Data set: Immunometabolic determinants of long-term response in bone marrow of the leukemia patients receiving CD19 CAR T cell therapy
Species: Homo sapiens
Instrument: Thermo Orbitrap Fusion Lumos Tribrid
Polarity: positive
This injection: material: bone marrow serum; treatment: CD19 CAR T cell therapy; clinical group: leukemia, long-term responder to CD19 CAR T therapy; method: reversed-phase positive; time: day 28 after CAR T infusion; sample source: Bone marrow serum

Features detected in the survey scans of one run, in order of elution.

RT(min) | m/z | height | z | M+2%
13.55 | 111.984 | 2.9e6 | - | -
13.55 | 130.008 | 1.1e6 | - | -
13.58 | 112.018 | 2.3e6 | - | -
13.58 | 114.971 | 1.0e6 | - | -
13.58 | 149.956 | 9.9e5 | - | -
13.63 | 126.972 | 2.2e6 | - | -
13.65 | 114.971 | 1.1e6 | - | -
13.67 | 125.986 | 1.5e6 | - | -
13.68 | 143.040 | 1.4e6 | - | -
13.72 | 283.911 | 9.1e5 | - | -
13.73 | 241.884 | 4.3e6 | 1 | 6
13.74 | 143.040 | 1.2e6 | - | -
13.74 | 130.008 | 1.1e6 | - | -
13.77 | 111.968 | 1.2e6 | - | -
13.78 | 172.956 | 1.9e6 | - | -
13.80 | 125.986 | 1.3e6 | - | -
13.80 | 114.971 | 1.2e6 | - | -
13.82 | 266.938 | 9.2e5 | 1 | -
13.82 | 256.892 | 9.1e5 | - | -
13.83 | 353.833 | 2.3e6 | - | -
13.83 | 284.911 | 9.7e5 | - | -
13.83 | 354.841 | 8.4e5 | 1 | 41
13.84 | 286.882 | 1.5e6 | - | -
13.84 | 253.908 | 1.2e6 | 1 | -
13.85 | 225.912 | 8.2e5 | - | -
13.86 | 114.971 | 1.5e6 | - | -
13.88 | 111.968 | 9.0e5 | - | -
13.89 | 125.986 | 1.3e6 | - | -
13.91 | 100.510 | 1.3e6 | - | -
13.92 | 130.008 | 1.3e6 | - | -
13.92 | 112.018 | 8.5e5 | - | -
13.93 | 130.966 | 5.4e6 | 1 | -
13.93 | 199.988 | 3.3e6 | - | -
13.93 | 158.003 | 3.2e6 | - | -
13.93 | 156.966 | 3.0e6 | - | -
13.93 | 176.972 | 2.4e6 | - | -
13.93 | 145.035 | 2.2e6 | - | -
13.93 | 125.986 | 2.0e6 | - | -
13.93 | 126.972 | 1.9e6 | - | -
13.93 | 114.971 | 1.8e6 | - | -
13.93 | 143.040 | 1.5e6 | 1 | -
13.93 | 115.964 | 1.4e6 | - | -
13.93 | 200.972 | 1.3e6 | - | -
13.93 | 148.977 | 1.2e6 | - | -
13.93 | 111.968 | 1.0e6 | - | -
13.93 | 159.962 | 9.1e5 | - | -
13.96 | 171.993 | 3.6e6 | - | -
13.96 | 145.035 | 1.7e6 | - | -
13.96 | 114.971 | 1.5e6 | - | -
13.99 | 236.939 | 2.2e6 | - | -
13.99 | 303.884 | 1.7e6 | - | -
13.99 | 114.971 | 1.6e6 | - | -
13.99 | 111.968 | 9.6e5 | - | -
14.00 | 145.035 | 1.6e6 | - | -
14.00 | 130.008 | 1.2e6 | - | -
14.01 | 126.972 | 1.3e6 | - | -
14.02 | 148.977 | 9.6e5 | - | -
14.02 | 126.091 | 8.3e5 | - | -
14.05 | 125.986 | 1.5e6 | - | -
14.06 | 140.982 | 8.9e5 | - | -
14.06 | 110.020 | 8.7e5 | - | -
14.09 | 111.020 | 1.3e6 | - | -
14.11 | 143.040 | 1.4e6 | - | -
14.12 | 149.966 | 1.2e6 | - | -
14.12 | 126.972 | 1.1e6 | - | -
14.12 | 148.977 | 9.8e5 | - | -
14.12 | 111.968 | 8.7e5 | - | -
14.13 | 145.035 | 1.4e6 | - | -
14.14 | 143.040 | 1.2e6 | - | -
14.16 | 126.091 | 8.7e5 | - | -
14.17 | 145.035 | 1.4e6 | - | -
14.17 | 114.971 | 1.4e6 | - | -
14.17 | 148.977 | 8.7e5 | 1 | -
14.18 | 153.998 | 1.5e6 | - | -
14.18 | 100.510 | 8.5e5 | - | -
14.19 | 138.986 | 1.3e6 | - | -
14.22 | 140.982 | 1.1e6 | - | -
14.25 | 148.977 | 8.3e5 | - | -
14.28 | 130.008 | 1.1e6 | - | -
14.28 | 125.986 | 1.6e6 | - | -
14.28 | 114.971 | 1.3e6 | - | -
14.28 | 145.035 | 1.2e6 | - | -
14.28 | 126.091 | 1.0e6 | - | -
14.28 | 126.972 | 9.7e5 | - | -
14.30 | 143.040 | 1.2e6 | - | -
14.31 | 138.986 | 1.5e6 | - | -
14.31 | 145.035 | 1.2e6 | - | -
14.31 | 126.091 | 9.3e5 | - | -
14.36 | 130.008 | 1.1e6 | - | -
14.37 | 125.986 | 1.5e6 | - | -
14.38 | 138.986 | 1.7e6 | - | -
14.47 | 125.986 | 1.7e6 | - | -
14.47 | 126.091 | 1.1e6 | - | -
14.50 | 130.008 | 1.1e6 | - | -
14.51 | 145.035 | 1.1e6 | - | -
14.53 | 130.008 | 1.1e6 | - | -
14.53 | 126.091 | 9.4e5 | 1 | -
14.56 | 125.986 | 1.5e6 | 1 | -
14.57 | 139.987 | 1.1e6 | - | -
14.59 | 126.091 | 1.0e6 | - | -
